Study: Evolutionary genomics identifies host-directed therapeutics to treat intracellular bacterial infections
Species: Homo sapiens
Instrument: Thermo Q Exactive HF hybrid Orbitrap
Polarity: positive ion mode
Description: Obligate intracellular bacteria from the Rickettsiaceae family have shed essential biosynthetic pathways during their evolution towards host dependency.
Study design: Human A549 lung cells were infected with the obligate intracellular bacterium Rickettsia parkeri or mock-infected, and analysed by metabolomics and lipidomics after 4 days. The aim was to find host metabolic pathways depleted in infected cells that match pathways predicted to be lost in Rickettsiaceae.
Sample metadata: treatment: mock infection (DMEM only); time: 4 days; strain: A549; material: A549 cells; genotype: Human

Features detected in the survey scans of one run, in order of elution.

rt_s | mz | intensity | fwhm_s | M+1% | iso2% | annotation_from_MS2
61 | 141.958 | 1.2e8 | 1 | 3 | - |
61 | 98.512 | 3.7e7 | 2 | - | - |
61 | 287.889 | 2.0e7 | 1 | - | - |
61 | 139.963 | 7.0e6 | 1 | - | - |
61 | 140.962 | 6.9e6 | 1 | 11 | 52 |
61 | 214.089 | 4.1e8 | 1 | 10 | 4 |
61 | 102.128 | 3.3e7 | 2 | 6 | - | C6H16N+
61 | 111.092 | 2.8e7 | 2 | 5 | - | C6H11N2+
61 | 159.969 | 1.9e7 | 2 | - | - |
61 | 113.107 | 1.7e7 | 2 | 6 | - |
61 | 139.123 | 1.4e7 | 2 | 7 | - |
61 | 75.100 | 1.2e7 | 2 | - | - |
61 | 145.170 | 6.2e6 | 2 | - | - |
61 | 100.112 | 5.5e6 | 2 | - | - |
61 | 144.138 | 4.9e6 | 2 | - | - |
61 | 184.181 | 4.9e6 | 2 | - | - |
61 | 117.139 | 4.8e6 | 2 | - | - |
61 | 114.091 | 4.0e6 | 2 | - | - |
61 | 116.107 | 3.6e6 | 2 | - | - |
61 | 95.049 | 3.2e6 | 2 | - | - |
61 | 97.076 | 2.0e7 | 2 | - | - |
61 | 112.087 | 1.1e7 | 2 | - | - |
61 | 167.154 | 9.6e6 | 2 | 12 | - |
61 | 74.060 | 8.7e6 | 2 | - | - |
61 | 127.123 | 7.7e6 | 2 | - | - |
61 | 88.076 | 7.6e6 | 2 | - | - |
61 | 83.060 | 7.4e6 | 2 | - | - |
61 | 125.107 | 7.2e6 | 2 | - | - |
61 | 87.092 | 5.3e6 | 2 | - | - |
61 | 223.988 | 5.0e6 | 20 | - | - |
61 | 193.145 | 4.2e6 | 2 | - | - |
61 | 129.102 | 4.2e6 | 2 | - | - |
61 | 141.102 | 3.9e6 | 2 | - | - |
61 | 115.087 | 3.6e6 | 2 | - | - |
61 | 127.087 | 3.5e6 | 2 | - | - |
61 | 143.118 | 3.4e6 | 2 | - | - |
62 | 89.507 | 1.1e7 | 2 | - | - |
62 | 182.962 | 4.6e6 | 2 | - | - |
62 | 99.512 | 3.8e6 | 2 | - | - |
63 | 103.955 | 1.2e7 | 2 | - | - |
